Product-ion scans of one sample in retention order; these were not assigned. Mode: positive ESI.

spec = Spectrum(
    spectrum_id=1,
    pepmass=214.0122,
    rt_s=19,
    masses=np.array([84.9586,90.0571,152.0384,158.0140,167.0938,170.0475,172.0524,198.1137,208.9975,214.0117]),
    heights=np.array([5,5,4,7,4,4,4,4,4,100])
)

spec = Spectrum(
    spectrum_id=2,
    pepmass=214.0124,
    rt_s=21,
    masses=np.array([98.0974,109.9900,133.9949,163.9683,169.0298,170.0880,176.9449,186.1259,188.0223,214.0117]),
    heights=np.array([9,7,6,7,10,11,10,9,6,100])
)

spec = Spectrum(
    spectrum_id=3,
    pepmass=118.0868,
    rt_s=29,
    masses=np.array([99.0055,118.0855]),
    heights=np.array([7,100])
)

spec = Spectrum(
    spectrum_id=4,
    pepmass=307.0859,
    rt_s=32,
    masses=np.array([84.0442,130.0491,131.0536,131.9981,142.0337,148.0615,170.0312,179.0490,235.0250,243.0473]),
    heights=np.array([76,86,26,14,15,100,20,23,17,22])
)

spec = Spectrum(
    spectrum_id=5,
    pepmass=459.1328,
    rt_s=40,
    masses=np.array([130.0504,148.0622,158.0495,177.0307,231.0440,235.0212,243.0004,269.0763,305.0996,355.0772]),
    heights=np.array([39,100,20,17,49,19,13,16,28,23])
)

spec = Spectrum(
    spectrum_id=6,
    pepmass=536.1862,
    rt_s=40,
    masses=np.array([119.0360,136.0630,137.0465,202.0070,204.0040,266.8542,268.1036,269.1028,270.1112,456.9824]),
    heights=np.array([3,54,38,2,2,3,100,14,3,3])
)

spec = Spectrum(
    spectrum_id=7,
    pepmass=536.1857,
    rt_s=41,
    masses=np.array([136.0619,137.0453,138.0485,156.0842,268.1042,269.0900,269.1098,270.0952,326.0696,462.2210]),
    heights=np.array([67,63,8,3,100,19,18,7,5,4])
)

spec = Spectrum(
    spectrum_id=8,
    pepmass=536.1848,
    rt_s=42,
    masses=np.array([136.0619,137.0474,138.0506,268.1045,269.0873,269.1090,270.1076,428.0719,428.7962,431.3090]),
    heights=np.array([78,38,3,100,12,20,3,2,2,2])
)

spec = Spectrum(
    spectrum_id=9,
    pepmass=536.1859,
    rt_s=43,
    masses=np.array([136.0223,136.0633,137.0465,138.0529,210.9778,268.1051,269.0900,269.1075,270.0845,516.9822]),
    heights=np.array([1,68,62,3,2,100,17,13,2,2])
)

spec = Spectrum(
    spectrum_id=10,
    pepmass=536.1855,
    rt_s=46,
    masses=np.array([136.0624,137.0463,138.0494,268.0392,268.1061,269.0945,270.0875,270.1149]),
    heights=np.array([57,44,3,2,100,12,2,2])
)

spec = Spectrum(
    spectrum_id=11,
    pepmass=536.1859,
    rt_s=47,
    masses=np.array([119.0337,136.0625,137.0464,138.0493,268.1058,269.0977,270.1115]),
    heights=np.array([1,63,50,4,100,12,3])
)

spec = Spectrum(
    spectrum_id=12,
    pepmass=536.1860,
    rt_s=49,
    masses=np.array([119.0362,136.0625,137.0464,138.0492,268.1056,269.1003,270.0942]),
    heights=np.array([2,52,48,4,100,10,3])
)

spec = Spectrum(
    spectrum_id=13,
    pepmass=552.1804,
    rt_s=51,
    masses=np.array([135.0301,136.0596,137.0450,152.0578,153.0586,268.1038,284.1011,285.1047,526.9973,527.5002]),
    heights=np.array([3,3,9,100,15,12,48,6,2,4])
)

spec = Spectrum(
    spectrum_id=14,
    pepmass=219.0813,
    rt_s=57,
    masses=np.array([89.0579,116.0533,118.0443,137.8687,142.0326,145.0045,191.0575,202.0554,202.1132,219.0834]),
    heights=np.array([11,15,16,12,25,15,15,22,15,100])
)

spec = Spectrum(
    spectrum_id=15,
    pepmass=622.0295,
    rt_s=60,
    masses=np.array([245.9358,274.9355,287.9494,288.9365,393.9753,413.9840,475.9933,477.9916,540.0072,622.0317]),
    heights=np.array([4,3,2,3,7,4,6,4,10,100])
)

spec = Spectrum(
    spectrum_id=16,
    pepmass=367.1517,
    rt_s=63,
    masses=np.array([182.0603,184.0755,195.0965,205.1035,229.0948,230.0815,247.1081,259.1199,349.1325,367.1501]),
    heights=np.array([16,22,12,13,11,42,23,12,12,100])
)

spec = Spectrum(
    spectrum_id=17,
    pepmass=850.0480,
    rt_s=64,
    masses=np.array([136.0602,299.9250,433.9949,543.9634,614.9796,675.9807,807.8557,808.0012,808.9978,850.0455]),
    heights=np.array([6,6,6,10,6,13,6,100,14,35])
)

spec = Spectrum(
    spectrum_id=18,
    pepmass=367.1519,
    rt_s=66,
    masses=np.array([182.0588,188.0678,202.0877,228.0619,229.0985,230.0788,247.1050,332.1113,350.1256,367.1518]),
    heights=np.array([18,21,22,13,25,16,27,19,17,100])
)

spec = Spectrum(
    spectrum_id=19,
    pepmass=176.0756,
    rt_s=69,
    masses=np.array([124.0478,124.9947,130.0148,154.9413,158.0451,159.0468,167.0263,171.0284,171.9914,176.0736]),
    heights=np.array([11,10,12,13,28,28,20,10,14,100])
)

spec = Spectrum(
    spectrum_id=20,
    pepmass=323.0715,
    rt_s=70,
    masses=np.array([84.0469,130.0524,131.0466,145.0598,232.0371,259.0569,278.0237,286.9026,306.0663,323.0721]),
    heights=np.array([46,100,21,29,16,15,18,14,29,46])
)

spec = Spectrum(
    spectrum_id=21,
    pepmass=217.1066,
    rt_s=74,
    masses=np.array([99.0571,102.9768,125.9844,141.0364,151.9419,153.0156,192.1296,193.0025,204.1411,217.1070]),
    heights=np.array([12,11,12,11,11,11,11,16,13,100])
)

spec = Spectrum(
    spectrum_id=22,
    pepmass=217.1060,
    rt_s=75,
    masses=np.array([87.9913,122.0266,144.1040,179.0106,198.0440,199.0654,202.1068,211.0143,215.0948,217.1056]),
    heights=np.array([6,8,7,8,8,7,7,8,8,100])
)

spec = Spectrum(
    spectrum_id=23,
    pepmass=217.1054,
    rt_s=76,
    masses=np.array([86.0070,130.0479,131.0162,146.9691,150.0614,171.0320,171.9879,177.0195,190.9993,217.1052]),
    heights=np.array([11,8,9,7,6,7,6,11,7,100])
)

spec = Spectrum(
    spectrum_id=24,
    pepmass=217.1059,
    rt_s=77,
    masses=np.array([86.0975,136.0690,148.0563,160.0961,162.0429,184.0763,184.0992,193.0026,196.0569,217.1065]),
    heights=np.array([7,6,6,6,7,10,6,6,7,100])
)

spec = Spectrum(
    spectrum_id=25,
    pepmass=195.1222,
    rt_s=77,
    masses=np.array([135.0449,136.0771,150.0529,170.9698,174.1022,178.0571,179.0687,181.0415,186.1104,195.1210]),
    heights=np.array([100,50,48,28,29,24,62,27,38,84])
)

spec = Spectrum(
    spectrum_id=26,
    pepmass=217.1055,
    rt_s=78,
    masses=np.array([119.0383,127.0877,148.0619,153.0255,154.0957,199.0583,201.0086,210.1462,211.0182,217.1052]),
    heights=np.array([5,5,5,5,8,5,4,6,5,100])
)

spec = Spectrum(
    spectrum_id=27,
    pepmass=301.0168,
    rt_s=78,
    masses=np.array([164.0221,169.0641,174.0218,185.0855,186.0916,187.0887,221.0590,222.0633,223.0549,301.0126]),
    heights=np.array([7,7,6,20,46,17,100,18,14,20])
)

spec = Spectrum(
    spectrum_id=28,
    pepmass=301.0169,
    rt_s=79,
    masses=np.array([136.0647,185.0839,186.0912,204.0323,206.0318,221.0610,222.0604,223.0546,293.9985,301.0157]),
    heights=np.array([7,14,44,7,8,100,15,26,9,26])
)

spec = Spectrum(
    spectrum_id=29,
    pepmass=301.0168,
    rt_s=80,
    masses=np.array([184.0812,186.0940,187.1048,204.0383,221.0573,222.0563,223.0627,294.0018,298.9767,301.0178]),
    heights=np.array([14,19,21,11,100,24,31,20,17,22])
)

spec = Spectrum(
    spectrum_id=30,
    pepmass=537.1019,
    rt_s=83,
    masses=np.array([136.0629,137.0644,231.0414,293.1010,428.0406,437.1520,464.1351,508.0041,534.2349,537.0983]),
    heights=np.array([100,9,9,12,44,24,13,50,11,64])
)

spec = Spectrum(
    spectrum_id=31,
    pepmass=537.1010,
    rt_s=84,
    masses=np.array([129.1028,136.0616,261.1291,306.0760,335.0874,428.0391,437.1613,464.1294,508.0019,537.1010]),
    heights=np.array([18,100,18,21,19,47,32,21,36,78])
)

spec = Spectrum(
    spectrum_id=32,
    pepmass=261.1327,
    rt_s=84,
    masses=np.array([86.0969,133.1092,136.0827,138.0941,164.0705,188.0880,202.1468,227.1279,242.0853,261.1318]),
    heights=np.array([4,2,2,2,3,2,2,3,3,100])
)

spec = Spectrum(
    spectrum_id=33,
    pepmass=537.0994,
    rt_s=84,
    masses=np.array([129.1005,130.0513,136.0637,177.0344,428.0394,507.9983,533.6440,534.8622,535.2383,537.1013]),
    heights=np.array([14,22,100,11,13,45,12,14,14,65])
)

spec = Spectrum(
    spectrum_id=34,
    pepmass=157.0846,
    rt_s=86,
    masses=np.array([97.9875,106.9930,112.0258,128.0227,157.0844]),
    heights=np.array([11,11,19,12,100])
)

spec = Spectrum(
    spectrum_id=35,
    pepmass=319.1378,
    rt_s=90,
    masses=np.array([98.0625,136.0716,140.9658,174.0974,180.0101,201.1258,217.1063,308.0894,317.1406,319.1381]),
    heights=np.array([5,11,5,6,5,7,9,7,5,100])
)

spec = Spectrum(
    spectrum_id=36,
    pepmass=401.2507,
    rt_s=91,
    masses=np.array([86.0987,129.0834,136.0644,158.0944,175.1206,192.1228,216.1281,251.1566,271.1778,401.2502]),
    heights=np.array([17,10,11,11,26,10,11,13,11,100])
)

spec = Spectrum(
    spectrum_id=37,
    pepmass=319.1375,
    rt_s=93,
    masses=np.array([109.0563,136.9311,156.0650,157.1390,184.0042,275.0389,298.9648,300.1705,317.1824,319.1371]),
    heights=np.array([6,6,6,7,7,5,6,9,6,100])
)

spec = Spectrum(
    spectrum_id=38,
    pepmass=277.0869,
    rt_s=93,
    masses=np.array([97.0069,142.0312,144.0161,156.0107,173.9902,174.0531,257.1242,260.0777,275.1589,277.0850]),
    heights=np.array([16,40,22,15,17,22,16,18,18,100])
)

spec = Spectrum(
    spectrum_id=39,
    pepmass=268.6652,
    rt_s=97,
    masses=np.array([86.0983,136.0648,143.1200,156.0778,171.1134,210.9289,235.1218,253.1299,256.0921,267.1286]),
    heights=np.array([33,19,24,100,24,18,23,48,16,23])
)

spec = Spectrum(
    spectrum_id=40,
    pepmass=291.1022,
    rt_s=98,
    masses=np.array([98.0619,139.0190,156.0496,184.0411,188.0719,188.0926,200.0403,242.0459,259.0745,291.1018]),
    heights=np.array([11,12,21,13,15,13,21,9,8,100])
)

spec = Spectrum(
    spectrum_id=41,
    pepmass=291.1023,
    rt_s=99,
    masses=np.array([90.0548,97.0109,116.0171,132.0105,139.0226,156.0477,188.0834,242.0508,273.0899,291.1039]),
    heights=np.array([10,9,10,9,10,32,9,15,12,100])
)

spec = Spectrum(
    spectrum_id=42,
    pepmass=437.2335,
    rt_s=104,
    masses=np.array([110.0710,129.0686,198.1284,344.6994,373.2103,373.7034,384.2064,401.7235,435.1874,437.2336]),
    heights=np.array([42,30,29,20,34,23,20,27,20,100])
)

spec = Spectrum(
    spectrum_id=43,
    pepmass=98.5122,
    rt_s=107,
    masses=np.array([87.0040,90.0071,95.0152,96.0085]),
    heights=np.array([77,35,40,100])
)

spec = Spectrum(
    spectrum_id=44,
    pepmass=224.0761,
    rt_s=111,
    masses=np.array([113.9628,119.0743,120.0821,135.0266,159.9709,177.9775,190.0824,196.0263,221.0167,224.0744]),
    heights=np.array([12,11,31,27,14,11,13,11,11,100])
)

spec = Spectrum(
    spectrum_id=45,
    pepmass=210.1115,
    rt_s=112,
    masses=np.array([121.0232,123.0567,123.0948,163.0316,190.0447,194.9968]),
    heights=np.array([100,32,63,47,90,53])
)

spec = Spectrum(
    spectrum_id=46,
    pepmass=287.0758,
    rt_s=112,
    masses=np.array([79.0578,136.0661,207.1223,213.0284,216.0933,224.1294,231.1379,266.1071,281.0980,287.0756]),
    heights=np.array([11,8,9,7,7,9,7,8,8,100])
)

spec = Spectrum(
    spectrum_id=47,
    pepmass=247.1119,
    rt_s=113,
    masses=np.array([88.0223,90.0659,123.0431,144.0107,144.0924,145.0490,162.0245,173.0410,230.0846,247.1131]),
    heights=np.array([11,14,9,11,27,10,13,17,13,100])
)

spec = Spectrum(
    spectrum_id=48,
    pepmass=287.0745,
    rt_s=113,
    masses=np.array([79.0541,83.0843,95.0799,110.0749,128.1053,222.1476,241.0874,241.1491,258.1055,287.0750]),
    heights=np.array([16,11,12,13,15,14,15,17,11,100])
)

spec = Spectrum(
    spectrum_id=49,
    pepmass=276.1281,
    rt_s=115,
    masses=np.array([93.0764,97.0714,109.1027,154.1212,171.1398,195.0873,211.0906,212.1166,259.1004,276.1268]),
    heights=np.array([9,9,15,11,7,11,10,7,7,100])
)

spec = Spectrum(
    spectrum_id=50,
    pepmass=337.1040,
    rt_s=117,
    masses=np.array([91.0574,158.0158,228.0967,234.1087,303.1190,321.1410,326.2135,327.0934,329.1737,337.1035]),
    heights=np.array([20,13,19,16,16,14,17,16,14,100])
)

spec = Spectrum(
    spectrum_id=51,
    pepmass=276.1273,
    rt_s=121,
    masses=np.array([79.0565,127.0474,162.0179,196.1150,199.1020,223.0801,259.1016,269.9694,274.1856,276.1269]),
    heights=np.array([12,9,11,11,11,11,13,10,9,100])
)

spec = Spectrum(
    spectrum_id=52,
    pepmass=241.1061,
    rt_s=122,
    masses=np.array([131.0495,132.0088,159.0452,164.0510,188.0991,193.0772,194.0773,198.1061,224.1406,241.1068]),
    heights=np.array([7,9,9,13,9,8,10,9,6,100])
)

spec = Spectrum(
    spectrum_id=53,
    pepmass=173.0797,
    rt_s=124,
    masses=np.array([125.0593,127.0400,130.0474,131.9317,132.0038,149.0388,150.0146,154.0605,165.0065,173.0791]),
    heights=np.array([11,11,13,27,11,13,11,11,20,100])
)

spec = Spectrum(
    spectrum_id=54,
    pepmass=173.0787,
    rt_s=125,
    masses=np.array([84.9598,86.9989,97.9960,132.0038,143.9796,149.9487,150.0204,165.0052,167.9491,173.0807]),
    heights=np.array([10,10,15,21,9,11,49,9,15,100])
)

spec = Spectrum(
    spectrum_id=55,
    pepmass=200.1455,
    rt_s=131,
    masses=np.array([127.0068,144.0696,164.0351,170.0973,171.1073,177.0534,180.0552,181.1139,191.0377,200.1459]),
    heights=np.array([6,6,6,27,8,6,6,5,5,100])
)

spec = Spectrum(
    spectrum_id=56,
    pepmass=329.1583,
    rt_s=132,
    masses=np.array([79.0528,87.0425,149.0613,151.0391,153.0309,169.0732,226.8991,288.0254,313.1568,329.1578]),
    heights=np.array([9,9,11,9,11,10,12,9,10,100])
)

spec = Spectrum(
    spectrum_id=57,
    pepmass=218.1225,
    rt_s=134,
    masses=np.array([86.9898,87.0274,95.0893,97.0625,114.1283,116.0551,129.0778,195.0161,201.0918,218.1246]),
    heights=np.array([7,8,9,7,16,7,8,9,14,100])
)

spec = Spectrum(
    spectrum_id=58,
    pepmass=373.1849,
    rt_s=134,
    masses=np.array([89.0797,145.0607,158.0656,181.9666,231.0532,238.0854,339.0787,371.1516,371.1913,373.1826]),
    heights=np.array([5,6,5,6,5,5,6,10,5,100])
)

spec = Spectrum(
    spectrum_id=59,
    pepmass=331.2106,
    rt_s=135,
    masses=np.array([119.0754,149.0645,211.0466,215.0352,243.0232,273.0881,315.1861,329.1018,329.1932,331.2115]),
    heights=np.array([6,12,6,5,6,6,8,8,24,100])
)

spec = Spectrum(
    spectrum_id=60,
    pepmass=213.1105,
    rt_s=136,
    masses=np.array([81.0360,130.0895,137.1089,149.9447,156.0209,159.9737,193.0540,195.1458,195.1758,213.1104]),
    heights=np.array([8,8,8,13,12,9,8,9,7,100])
)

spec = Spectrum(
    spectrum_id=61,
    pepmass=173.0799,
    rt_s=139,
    masses=np.array([123.0819,126.9687,128.0198,132.0030,133.0087,136.0725,138.0676,149.9427,150.0115,173.0789]),
    heights=np.array([7,6,8,14,6,11,8,7,26,100])
)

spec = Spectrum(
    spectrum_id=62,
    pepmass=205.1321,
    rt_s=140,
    masses=np.array([108.0434,110.9721,136.0741,170.0543,178.1213,187.0958,189.1090,201.0356,202.0229,205.1336]),
    heights=np.array([3,6,4,6,19,5,4,8,10,100])
)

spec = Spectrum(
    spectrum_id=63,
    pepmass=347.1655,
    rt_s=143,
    masses=np.array([109.1005,126.0243,136.0634,137.0978,198.1499,212.1181,227.1260,244.1379,345.1697,347.1674]),
    heights=np.array([7,5,6,5,5,11,4,7,6,100])
)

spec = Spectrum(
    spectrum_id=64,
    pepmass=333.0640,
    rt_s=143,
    masses=np.array([77.0363,149.0598,208.9764,220.1649,223.0795,247.1438,269.0667,316.1528,319.7838,331.2045]),
    heights=np.array([22,100,18,23,24,25,20,25,20,36])
)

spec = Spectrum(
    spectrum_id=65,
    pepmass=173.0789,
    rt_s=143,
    masses=np.array([88.0132,100.9887,132.0070,147.9985,149.9357,149.9988,150.0150,155.0355,159.8659,173.0807]),
    heights=np.array([6,8,6,7,8,6,7,6,11,100])
)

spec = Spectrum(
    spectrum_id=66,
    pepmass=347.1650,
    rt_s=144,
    masses=np.array([75.8912,97.0103,137.0985,169.0734,186.1483,212.1104,237.0457,244.1501,293.0404,347.1656]),
    heights=np.array([7,6,12,10,12,7,8,25,8,100])
)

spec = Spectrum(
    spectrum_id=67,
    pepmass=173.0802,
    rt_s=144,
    masses=np.array([99.0235,100.9532,113.0245,125.9624,132.0018,149.0175,150.0117,162.0032,167.9519,173.0770]),
    heights=np.array([9,8,12,9,8,12,20,7,27,100])
)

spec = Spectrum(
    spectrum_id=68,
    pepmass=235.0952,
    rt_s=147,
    masses=np.array([148.9903,161.0653,162.9691,164.9972,175.0307,183.0962,189.0424,195.1033,205.0699,235.0923]),
    heights=np.array([12,11,13,13,12,12,20,15,16,100])
)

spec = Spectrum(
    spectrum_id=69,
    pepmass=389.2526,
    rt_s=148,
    masses=np.array([89.0572,93.0700,125.1004,155.9915,268.1367,286.1349,292.8463,387.1935,387.2368,389.2511]),
    heights=np.array([13,14,11,15,13,17,12,20,18,100])
)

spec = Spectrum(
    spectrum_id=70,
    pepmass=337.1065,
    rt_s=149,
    masses=np.array([85.9248,165.0816,221.1188,236.9752,270.9911,318.2143,335.1997,335.2176,335.2527,337.1067]),
    heights=np.array([13,15,14,18,13,23,20,22,16,100])
)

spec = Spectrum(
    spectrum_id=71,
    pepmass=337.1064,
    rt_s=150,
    masses=np.array([119.0837,142.0748,166.0692,202.9640,215.0383,254.0699,305.1383,317.2167,335.2251,337.1036]),
    heights=np.array([13,13,12,11,18,11,12,13,13,100])
)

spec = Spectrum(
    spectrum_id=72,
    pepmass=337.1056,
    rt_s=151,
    masses=np.array([122.0206,159.0857,181.0139,193.0065,214.1687,287.9980,308.9414,319.2207,320.9411,337.1097]),
    heights=np.array([13,13,12,12,18,12,18,14,16,100])
)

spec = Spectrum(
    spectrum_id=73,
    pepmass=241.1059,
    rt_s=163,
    masses=np.array([118.0983,131.9940,146.0837,151.0336,163.1077,194.1501,204.0680,214.9747,231.0420,241.1041]),
    heights=np.array([11,13,11,10,12,9,11,11,10,100])
)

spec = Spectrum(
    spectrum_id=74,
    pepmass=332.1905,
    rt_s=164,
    masses=np.array([117.0722,149.0598,196.1769,212.1068,254.9999,258.1158,262.8976,277.0311,315.1581,332.1906]),
    heights=np.array([6,18,6,11,6,6,5,5,7,100])
)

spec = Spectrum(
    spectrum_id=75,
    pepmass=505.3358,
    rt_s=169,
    masses=np.array([119.0829,123.0553,157.9980,221.1971,256.0146,295.0865,335.1569,359.0927,393.0323,505.3356]),
    heights=np.array([3,3,4,4,4,3,3,3,4,100])
)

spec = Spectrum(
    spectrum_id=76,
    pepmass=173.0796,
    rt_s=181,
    masses=np.array([100.9946,104.0082,127.0801,131.9282,149.9394,150.0147,151.0156,167.0239,170.8703,173.0812]),
    heights=np.array([9,7,10,25,31,36,20,9,8,100])
)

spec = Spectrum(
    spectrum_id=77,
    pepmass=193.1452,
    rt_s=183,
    masses=np.array([82.0641,83.0736,96.0830,121.1041,132.0050,132.9718,135.0423,138.1295,165.0712,179.0730]),
    heights=np.array([15,100,7,6,7,7,8,15,6,10])
)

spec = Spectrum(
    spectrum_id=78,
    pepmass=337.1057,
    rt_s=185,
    masses=np.array([84.0806,107.0427,185.0969,193.0993,211.2089,274.0404,278.8923,289.1638,318.2231,337.1032]),
    heights=np.array([6,7,9,9,9,6,8,7,12,100])
)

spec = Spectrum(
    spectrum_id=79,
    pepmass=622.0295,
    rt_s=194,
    masses=np.array([243.9376,252.9282,309.9546,393.9800,413.9772,455.9930,477.9806,540.0094,558.0248,622.0284]),
    heights=np.array([3,4,3,5,4,3,3,7,3,100])
)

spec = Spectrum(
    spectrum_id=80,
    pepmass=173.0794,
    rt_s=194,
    masses=np.array([81.9991,84.9593,126.9667,135.0310,148.9422,151.9401,155.0731,155.9748,157.0879,173.0802]),
    heights=np.array([12,8,6,8,12,8,7,7,7,100])
)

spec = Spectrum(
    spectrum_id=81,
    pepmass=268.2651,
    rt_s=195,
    masses=np.array([95.0863,103.0766,137.0478,174.9739,177.0062,195.0794,211.1178,240.1678,247.9970,268.2684]),
    heights=np.array([18,14,20,13,20,17,19,15,19,100])
)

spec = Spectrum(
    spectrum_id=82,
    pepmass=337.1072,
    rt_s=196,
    masses=np.array([123.0771,131.9513,136.9340,171.0768,204.0342,205.0262,237.0314,277.1425,335.1956,337.1082]),
    heights=np.array([8,9,8,8,8,10,18,9,16,100])
)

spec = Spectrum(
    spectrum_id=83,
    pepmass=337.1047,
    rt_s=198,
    masses=np.array([83.0493,245.1087,259.2002,264.0290,267.7468,292.0956,335.1593,335.2168,335.2828,337.1057]),
    heights=np.array([13,9,8,10,9,9,9,12,10,100])
)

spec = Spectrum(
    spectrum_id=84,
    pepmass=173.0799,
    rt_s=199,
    masses=np.array([127.0020,130.0358,149.9403,150.0174,153.0594,164.9883,166.9872,173.0787]),
    heights=np.array([8,8,22,43,14,10,5,100])
)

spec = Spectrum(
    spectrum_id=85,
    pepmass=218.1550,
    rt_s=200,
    masses=np.array([114.0196,120.0461,132.0010,150.9747,158.0989,177.0106,190.1620,194.0087,200.1397,218.1565]),
    heights=np.array([4,81,6,6,9,4,8,5,12,100])
)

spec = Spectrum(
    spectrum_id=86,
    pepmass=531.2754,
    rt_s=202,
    masses=np.array([118.0877,119.0862,120.0902,129.0545,133.0652,135.0821,263.1298,397.1993,411.1851,531.2760]),
    heights=np.array([5,100,13,3,15,6,11,6,3,25])
)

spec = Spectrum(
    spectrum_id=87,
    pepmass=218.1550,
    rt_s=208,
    masses=np.array([120.0210,120.0447,130.0665,134.0570,175.9167,177.0082,195.0160,197.1033,200.1499,218.1528]),
    heights=np.array([8,64,8,8,8,16,8,13,11,100])
)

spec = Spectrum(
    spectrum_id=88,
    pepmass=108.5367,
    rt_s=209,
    masses=np.array([87.0000,96.0107,97.8659,98.1345,98.8687,101.9528]),
    heights=np.array([65,100,20,26,31,52])
)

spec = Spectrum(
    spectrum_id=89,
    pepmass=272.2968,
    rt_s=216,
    masses=np.array([93.0191,151.1674,158.1889,179.0209,179.1401,205.0696,221.0276,236.0831,257.9803,272.2975]),
    heights=np.array([12,12,11,14,12,12,11,15,13,100])
)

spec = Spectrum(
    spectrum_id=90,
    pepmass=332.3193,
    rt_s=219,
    masses=np.array([122.0781,149.0620,185.1314,246.9138,251.9652,270.9626,304.9476,310.9602,330.2966,332.3163]),
    heights=np.array([18,10,9,9,9,11,11,9,11,100])
)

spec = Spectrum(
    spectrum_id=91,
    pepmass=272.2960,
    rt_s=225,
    masses=np.array([83.0863,84.0792,85.0274,117.9648,153.0889,175.1107,184.1099,213.1488,254.2806,272.2952]),
    heights=np.array([7,5,7,8,5,8,7,4,5,100])
)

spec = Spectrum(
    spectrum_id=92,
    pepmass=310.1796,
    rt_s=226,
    masses=np.array([100.0791,184.0556,188.9284,210.0239,230.9619,273.1927,275.1673,291.1138,292.8061,310.1809]),
    heights=np.array([7,7,8,8,7,7,8,11,13,100])
)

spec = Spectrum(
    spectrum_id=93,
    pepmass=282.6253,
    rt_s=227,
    masses=np.array([131.0625,154.9394,167.0240,172.9267,172.9549,182.9925,190.9641,210.9643,228.9829,230.9785]),
    heights=np.array([29,39,45,29,65,28,100,33,71,32])
)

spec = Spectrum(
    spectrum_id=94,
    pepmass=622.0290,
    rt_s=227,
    masses=np.array([155.0097,185.1301,245.9324,246.9220,287.2399,289.9484,361.2754,477.9934,540.0152,622.0305]),
    heights=np.array([5,5,6,4,5,6,19,4,10,100])
)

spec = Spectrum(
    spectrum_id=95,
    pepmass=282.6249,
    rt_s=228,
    masses=np.array([118.9196,136.9301,137.1412,154.9393,160.1349,172.9501,190.9670,210.9704,228.9769,246.9952]),
    heights=np.array([48,30,20,53,24,41,100,23,81,35])
)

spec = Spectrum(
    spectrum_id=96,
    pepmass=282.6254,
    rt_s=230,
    masses=np.array([136.9326,137.0279,151.1458,154.9447,175.1491,190.9690,210.9679,213.1737,237.0782,250.9821]),
    heights=np.array([73,45,45,51,67,78,100,53,75,62])
)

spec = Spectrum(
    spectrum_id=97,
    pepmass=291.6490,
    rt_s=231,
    masses=np.array([86.0961,104.1096,125.0019,149.0151,154.9429,162.9455,172.9548,184.0739,198.9681,240.0991]),
    heights=np.array([32,25,39,33,29,18,36,100,21,57])
)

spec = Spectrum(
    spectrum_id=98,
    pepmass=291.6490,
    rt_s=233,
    masses=np.array([86.0926,104.1069,117.0727,124.9989,167.0453,184.0705,190.9667,216.9804,246.9879,251.0093]),
    heights=np.array([25,45,35,27,35,100,28,48,33,27])
)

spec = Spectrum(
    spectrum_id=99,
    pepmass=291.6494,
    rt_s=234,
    masses=np.array([104.1089,136.9314,180.9575,184.0757,198.9700,216.9771,218.9776,221.1178,240.0984,256.0067]),
    heights=np.array([45,28,28,100,29,29,44,40,41,31])
)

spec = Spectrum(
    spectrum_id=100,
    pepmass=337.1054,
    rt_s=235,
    masses=np.array([93.0733,99.0676,104.1059,111.1001,124.0839,128.9678,136.0635,226.0183,335.0661,337.1069]),
    heights=np.array([8,12,7,10,7,7,7,8,8,100])
)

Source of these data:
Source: Mus musculus
MS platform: Bruker impact HD (Q-TOF)
Preparation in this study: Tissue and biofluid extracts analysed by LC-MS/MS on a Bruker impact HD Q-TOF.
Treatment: poly(I:C) (maternal immune stimulation)
Time: embryonic day 17.5
Material: maternal brain
Study: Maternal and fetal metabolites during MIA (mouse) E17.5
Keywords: Microbiome, pregnancy, fetomaternal
